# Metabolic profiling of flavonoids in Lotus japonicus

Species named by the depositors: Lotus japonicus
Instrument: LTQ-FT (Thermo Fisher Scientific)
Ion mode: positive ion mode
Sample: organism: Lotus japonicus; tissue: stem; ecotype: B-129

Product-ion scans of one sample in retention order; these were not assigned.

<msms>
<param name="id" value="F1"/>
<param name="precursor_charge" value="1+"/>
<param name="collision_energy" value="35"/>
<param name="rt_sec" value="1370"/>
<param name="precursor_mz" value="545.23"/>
<masses>284.00 412.86 413.42</masses>
<heights>100 9 7</heights>
</msms>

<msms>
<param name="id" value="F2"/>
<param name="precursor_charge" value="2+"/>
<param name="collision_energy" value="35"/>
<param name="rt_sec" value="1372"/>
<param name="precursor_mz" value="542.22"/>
<masses>281.04 411.46 411.98</masses>
<heights>7 100 27</heights>
</msms>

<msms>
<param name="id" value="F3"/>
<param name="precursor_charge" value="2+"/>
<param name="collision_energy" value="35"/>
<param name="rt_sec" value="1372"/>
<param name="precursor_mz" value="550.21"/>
<masses>370.02 383.18 383.39 418.73 419.57 420.70 576.88 577.71 578.02</masses>
<heights>4 4 3 14 100 8 20 4 4</heights>
</msms>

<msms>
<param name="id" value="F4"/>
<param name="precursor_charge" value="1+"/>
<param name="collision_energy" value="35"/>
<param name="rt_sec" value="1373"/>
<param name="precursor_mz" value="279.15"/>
<masses>144.93 162.85 180.00 181.00 234.56 234.83 262.01 263.04</masses>
<heights>20 44 100 5 11 11 97 9</heights>
</msms>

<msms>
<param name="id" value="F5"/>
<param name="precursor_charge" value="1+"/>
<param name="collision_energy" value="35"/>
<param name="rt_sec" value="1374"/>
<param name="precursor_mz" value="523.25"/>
<masses>201.01 262.08 263.00 308.91 324.36 324.68 325.00 330.73 349.05 360.95 361.14 361.99 364.86 392.95 393.20 393.44 422.87 423.19 423.52 423.78 424.01 424.91 425.82 439.00 449.97 451.92 465.14 472.88 485.97 490.90 491.17 503.77 504.05 506.21 506.78 507.14</masses>
<heights>23 21 17 19 15 75 78 14 18 21 31 19 13 24 38 42 25 46 68 80 100 73 14 18 16 16 40 21 16 18 18 21 19 31 16 29</heights>
</msms>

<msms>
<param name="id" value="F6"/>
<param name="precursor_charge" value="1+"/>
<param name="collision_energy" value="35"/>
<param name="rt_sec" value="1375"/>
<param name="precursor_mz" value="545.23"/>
<masses>283.99 412.46 412.96 413.43 413.95</masses>
<heights>100 5 10 14 4</heights>
</msms>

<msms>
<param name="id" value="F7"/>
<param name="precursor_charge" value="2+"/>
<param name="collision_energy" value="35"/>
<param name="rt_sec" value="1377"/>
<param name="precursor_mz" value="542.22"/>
<masses>280.96 411.53 412.54 736.82</masses>
<heights>6 100 3 3</heights>
</msms>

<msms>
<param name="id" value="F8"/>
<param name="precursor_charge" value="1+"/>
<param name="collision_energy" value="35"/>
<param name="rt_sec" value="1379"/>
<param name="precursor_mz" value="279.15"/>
<masses>126.99 144.91 162.90 163.96 179.99 180.93 234.77 262.01 263.04</masses>
<heights>3 17 38 4 82 5 11 100 9</heights>
</msms>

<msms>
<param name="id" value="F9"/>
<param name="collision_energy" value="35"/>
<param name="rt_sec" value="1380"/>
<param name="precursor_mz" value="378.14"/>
<masses>180.00 198.92 215.69 215.90 308.87 309.82 310.92 360.65</masses>
<heights>22 100 4 4 10 87 12 80</heights>
</msms>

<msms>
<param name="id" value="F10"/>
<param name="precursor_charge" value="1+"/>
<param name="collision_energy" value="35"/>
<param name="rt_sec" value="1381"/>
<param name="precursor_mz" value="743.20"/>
<masses>382.99</masses>
<heights>100</heights>
</msms>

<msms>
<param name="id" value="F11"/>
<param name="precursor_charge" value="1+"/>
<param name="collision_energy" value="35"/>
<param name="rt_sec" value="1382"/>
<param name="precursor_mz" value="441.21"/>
<masses>162.86 324.81 423.85</masses>
<heights>5 100 8</heights>
</msms>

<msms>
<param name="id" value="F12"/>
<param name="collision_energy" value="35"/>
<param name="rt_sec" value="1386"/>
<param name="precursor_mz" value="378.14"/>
<masses>180.04 199.00 307.87 308.92 309.88 310.94 360.63</masses>
<heights>9 47 4 13 100 13 33</heights>
</msms>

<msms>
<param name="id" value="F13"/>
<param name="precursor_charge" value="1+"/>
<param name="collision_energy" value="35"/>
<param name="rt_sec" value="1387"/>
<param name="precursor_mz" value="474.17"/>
<masses>327.01 328.01 345.06 346.06 456.04 457.05</masses>
<heights>100 18 19 4 14 5</heights>
</msms>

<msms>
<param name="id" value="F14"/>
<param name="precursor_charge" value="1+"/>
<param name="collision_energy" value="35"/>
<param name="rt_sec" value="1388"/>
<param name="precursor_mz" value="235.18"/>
<masses>85.96 86.95 215.86</masses>
<heights>100 6 4</heights>
</msms>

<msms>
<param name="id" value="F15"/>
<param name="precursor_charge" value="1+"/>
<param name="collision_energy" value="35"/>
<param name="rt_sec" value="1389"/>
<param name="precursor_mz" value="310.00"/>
<masses>174.94 176.86 179.95 201.94 202.92 203.91 207.97 209.02 210.08 211.06 239.87 244.00 245.01 245.98 246.95 266.87 267.89 268.91 280.91 281.90 282.86</masses>
<heights>5 7 3 15 4 20 7 7 5 5 4 36 20 66 18 8 54 7 15 100 11</heights>
</msms>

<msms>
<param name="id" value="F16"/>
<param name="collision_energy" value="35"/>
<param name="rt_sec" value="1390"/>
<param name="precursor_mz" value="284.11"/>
<masses>178.01 184.94 239.05 239.87 241.83 242.73 257.01 258.00 262.08 264.61 265.12 266.82 267.03</masses>
<heights>4 29 3 19 9 3 100 14 3 6 4 3 4</heights>
</msms>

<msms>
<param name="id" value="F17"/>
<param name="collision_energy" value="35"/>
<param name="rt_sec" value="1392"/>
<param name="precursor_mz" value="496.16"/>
<masses>349.10 367.06 368.11 428.06 449.94 450.17 451.13 478.05 479.12</masses>
<heights>13 100 19 4 6 6 3 38 10</heights>
</msms>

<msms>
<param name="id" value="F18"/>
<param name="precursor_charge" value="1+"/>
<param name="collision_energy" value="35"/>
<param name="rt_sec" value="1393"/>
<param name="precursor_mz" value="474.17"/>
<masses>327.08 328.04 345.09 346.07 456.05</masses>
<heights>100 14 17 4 13</heights>
</msms>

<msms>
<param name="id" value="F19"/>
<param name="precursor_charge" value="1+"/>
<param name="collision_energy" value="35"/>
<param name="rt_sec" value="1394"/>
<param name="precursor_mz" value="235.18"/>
<masses>85.90 86.91</masses>
<heights>100 5</heights>
</msms>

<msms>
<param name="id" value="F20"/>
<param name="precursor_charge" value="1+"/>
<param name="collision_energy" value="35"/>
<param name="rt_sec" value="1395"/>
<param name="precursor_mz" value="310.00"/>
<masses>174.95 176.80 179.95 201.90 202.93 203.95 207.96 208.99 210.07 211.03 224.93 243.96 244.98 245.93 246.97 266.86 267.82 268.75 280.98 281.93 282.96</masses>
<heights>5 9 3 12 4 20 9 10 5 6 4 28 23 71 20 8 67 5 17 100 13</heights>
</msms>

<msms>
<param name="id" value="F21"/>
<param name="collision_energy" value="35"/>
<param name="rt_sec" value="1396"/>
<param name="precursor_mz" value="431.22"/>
<masses>176.92 185.01 202.65 202.93 269.04 297.76 299.04 310.92 312.71 342.87 344.68 353.08 358.94 360.48 360.82 367.94 371.09 372.09 382.18 383.87 384.81 385.95 386.23 386.67 386.88 390.99 395.64 407.78 411.94 412.14 413.08 413.92 418.88 421.04 421.65 422.76</masses>
<heights>27 17 17 48 22 13 34 79 13 16 13 14 13 15 13 13 18 19 16 14 20 21 25 13 12 22 16 13 27 16 100 22 27 33 13 16</heights>
</msms>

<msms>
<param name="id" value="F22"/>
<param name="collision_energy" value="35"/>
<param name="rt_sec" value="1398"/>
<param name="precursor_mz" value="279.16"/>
<masses>97.95 98.91 126.99 144.86 162.90 163.82 166.81 179.92 180.93 232.94 234.55 234.85 236.89 237.85 238.95 243.91 256.91 257.49 260.93 261.09 262.02 262.98</masses>
<heights>6 5 3 15 43 4 4 90 5 4 10 9 20 4 6 5 3 6 10 11 100 10</heights>
</msms>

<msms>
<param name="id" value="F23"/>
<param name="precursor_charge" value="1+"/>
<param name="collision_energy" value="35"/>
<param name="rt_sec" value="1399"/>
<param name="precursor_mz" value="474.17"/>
<masses>327.10 328.07 345.00 346.06 456.04 457.08</masses>
<heights>100 18 20 4 14 3</heights>
</msms>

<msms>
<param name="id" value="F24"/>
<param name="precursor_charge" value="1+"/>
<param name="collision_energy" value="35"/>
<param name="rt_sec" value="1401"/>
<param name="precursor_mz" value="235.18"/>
<masses>85.95 86.95</masses>
<heights>100 5</heights>
</msms>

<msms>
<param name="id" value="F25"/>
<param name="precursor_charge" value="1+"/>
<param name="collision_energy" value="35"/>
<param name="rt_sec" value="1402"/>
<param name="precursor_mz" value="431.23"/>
<masses>202.87 241.06 268.08 268.36 269.09 281.09 284.91 286.01 310.41 310.95 342.62 342.87 346.79 349.24 352.88 368.67 369.86 371.83 381.33 384.74 384.96 386.05 386.90 388.68 389.88 390.65 401.95 409.13 410.41 411.86 412.83 413.09 414.10 414.87 415.86 421.27</masses>
<heights>56 17 40 17 44 17 18 17 16 46 17 21 19 16 30 16 16 16 16 19 44 18 16 24 17 40 15 23 20 37 62 100 49 22 35 38</heights>
</msms>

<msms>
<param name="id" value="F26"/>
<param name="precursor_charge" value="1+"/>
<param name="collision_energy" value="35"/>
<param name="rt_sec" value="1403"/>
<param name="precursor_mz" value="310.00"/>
<masses>174.92 176.92 201.90 202.91 203.92 207.98 209.00 210.09 210.96 239.77 243.50 243.95 244.94 245.93 246.96 266.86 267.82 268.88 280.92 281.91 282.94</masses>
<heights>5 6 11 4 21 6 7 6 3 3 4 25 18 62 13 7 50 7 13 100 12</heights>
</msms>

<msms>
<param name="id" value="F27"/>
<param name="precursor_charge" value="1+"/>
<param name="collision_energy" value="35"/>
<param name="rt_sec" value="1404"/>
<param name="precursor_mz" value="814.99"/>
<masses>241.99 243.92 286.82 309.99 341.78 343.95 345.88 347.92 437.86 438.81 439.78 440.73 440.90 441.74 441.93 455.27 455.65 457.59 531.88 533.03 533.82 535.91 616.83 617.05 619.05 621.05 700.69 720.77 804.10 804.91</masses>
<heights>10 3 3 3 4 21 22 6 100 16 100 14 14 21 20 7 4 8 17 6 16 7 6 5 7 4 3 7 4 6</heights>
</msms>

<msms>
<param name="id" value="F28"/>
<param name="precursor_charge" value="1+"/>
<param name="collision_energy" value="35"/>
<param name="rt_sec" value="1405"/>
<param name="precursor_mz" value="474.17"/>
<masses>327.01 328.04 345.06 346.05 456.09 457.04</masses>
<heights>100 15 19 3 16 4</heights>
</msms>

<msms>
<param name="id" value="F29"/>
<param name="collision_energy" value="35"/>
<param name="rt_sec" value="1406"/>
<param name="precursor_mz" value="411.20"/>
<masses>231.98 294.94 341.87 343.79 366.99 368.65 368.89 369.84 391.82 391.99 394.06 395.09</masses>
<heights>7 51 4 4 4 6 8 4 4 3 100 8</heights>
</msms>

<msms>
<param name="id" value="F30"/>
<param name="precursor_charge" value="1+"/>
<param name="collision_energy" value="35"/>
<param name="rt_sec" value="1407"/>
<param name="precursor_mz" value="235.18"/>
<masses>85.96 87.00</masses>
<heights>100 6</heights>
</msms>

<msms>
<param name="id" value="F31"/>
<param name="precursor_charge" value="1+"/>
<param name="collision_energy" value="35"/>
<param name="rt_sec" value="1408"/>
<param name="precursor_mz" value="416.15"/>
<masses>317.04 344.08 389.06 390.02</masses>
<heights>8 8 100 19</heights>
</msms>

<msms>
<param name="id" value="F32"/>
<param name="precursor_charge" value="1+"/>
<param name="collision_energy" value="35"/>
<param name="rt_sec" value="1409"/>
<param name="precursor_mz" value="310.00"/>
<masses>174.89 176.90 180.00 201.94 202.81 203.00 203.92 207.75 207.97 208.88 209.09 209.90 210.96 224.90 239.85 243.91 244.98 245.92 246.92 266.85 267.81 268.81 280.95 281.91 282.97</masses>
<heights>4 7 3 16 5 5 27 4 6 7 8 5 4 3 5 36 26 72 20 7 64 9 15 100 14</heights>
</msms>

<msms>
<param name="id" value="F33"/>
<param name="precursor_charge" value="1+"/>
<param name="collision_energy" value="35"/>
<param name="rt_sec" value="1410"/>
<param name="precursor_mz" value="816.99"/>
<masses>241.80 242.00 242.14 243.85 343.55 343.87 344.81 345.79 347.77 347.91 437.90 438.90 439.86 440.89 441.83 442.97 443.89 455.56 457.37 457.57 459.19 459.56 531.86 533.13 533.84 534.78 535.63 535.89 618.82 619.04 619.99 621.13 684.60</masses>
<heights>6 7 6 5 3 9 5 15 9 10 49 8 100 14 49 3 6 5 8 8 4 5 7 5 16 3 3 7 5 9 4 5 3</heights>
</msms>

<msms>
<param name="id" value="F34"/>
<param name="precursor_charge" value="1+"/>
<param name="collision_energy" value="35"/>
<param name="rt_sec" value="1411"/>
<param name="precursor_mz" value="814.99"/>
<masses>241.92 243.95 343.86 345.91 437.86 438.80 439.05 439.82 440.73 441.86 455.45 455.69 457.36 457.66 531.83 533.86 535.97 616.92 618.93 619.18 737.62 737.81 804.28</masses>
<heights>8 4 16 13 82 13 12 100 9 20 5 8 7 5 10 11 4 4 7 4 4 4 4</heights>
</msms>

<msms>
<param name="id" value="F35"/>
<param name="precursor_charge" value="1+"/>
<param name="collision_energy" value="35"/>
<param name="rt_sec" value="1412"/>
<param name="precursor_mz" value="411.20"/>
<masses>232.02 258.91 294.88 393.97 395.02</masses>
<heights>6 3 62 100 11</heights>
</msms>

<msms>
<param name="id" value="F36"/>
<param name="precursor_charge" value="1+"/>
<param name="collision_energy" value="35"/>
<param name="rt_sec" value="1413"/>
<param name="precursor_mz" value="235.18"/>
<masses>85.94 86.92</masses>
<heights>100 5</heights>
</msms>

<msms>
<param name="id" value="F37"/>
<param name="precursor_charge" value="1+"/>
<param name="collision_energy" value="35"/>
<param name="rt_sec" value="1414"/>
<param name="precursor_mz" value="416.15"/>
<masses>284.04 317.04 344.09 389.09 390.04</masses>
<heights>3 10 6 100 15</heights>
</msms>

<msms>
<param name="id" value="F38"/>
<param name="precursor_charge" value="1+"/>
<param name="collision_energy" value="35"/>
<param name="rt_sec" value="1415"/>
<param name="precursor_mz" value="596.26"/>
<masses>219.04 236.96 398.91 416.66 417.07</masses>
<heights>4 65 100 8 5</heights>
</msms>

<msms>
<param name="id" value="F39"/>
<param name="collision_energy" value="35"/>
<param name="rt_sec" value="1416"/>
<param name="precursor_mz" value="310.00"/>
<masses>151.87 165.91 174.97 175.91 176.88 179.99 201.87 202.74 202.95 203.86 207.99 208.96 210.04 210.97 217.97 218.99 228.00 239.86 243.99 244.45 244.99 245.92 246.90 247.96 252.92 266.83 267.82 268.87 280.90 281.89 282.93</masses>
<heights>3 4 5 3 10 4 14 4 4 21 7 9 7 7 4 7 6 5 37 4 20 79 16 4 3 7 69 9 14 100 10</heights>
</msms>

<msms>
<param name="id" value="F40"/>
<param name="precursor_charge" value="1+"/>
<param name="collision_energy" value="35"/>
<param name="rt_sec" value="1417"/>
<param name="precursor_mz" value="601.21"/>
<masses>259.00 421.08 422.03 423.07 424.09 425.06 439.08 541.12 548.12 582.91 583.21</masses>
<heights>34 23 4 100 25 4 11 4 3 4 4</heights>
</msms>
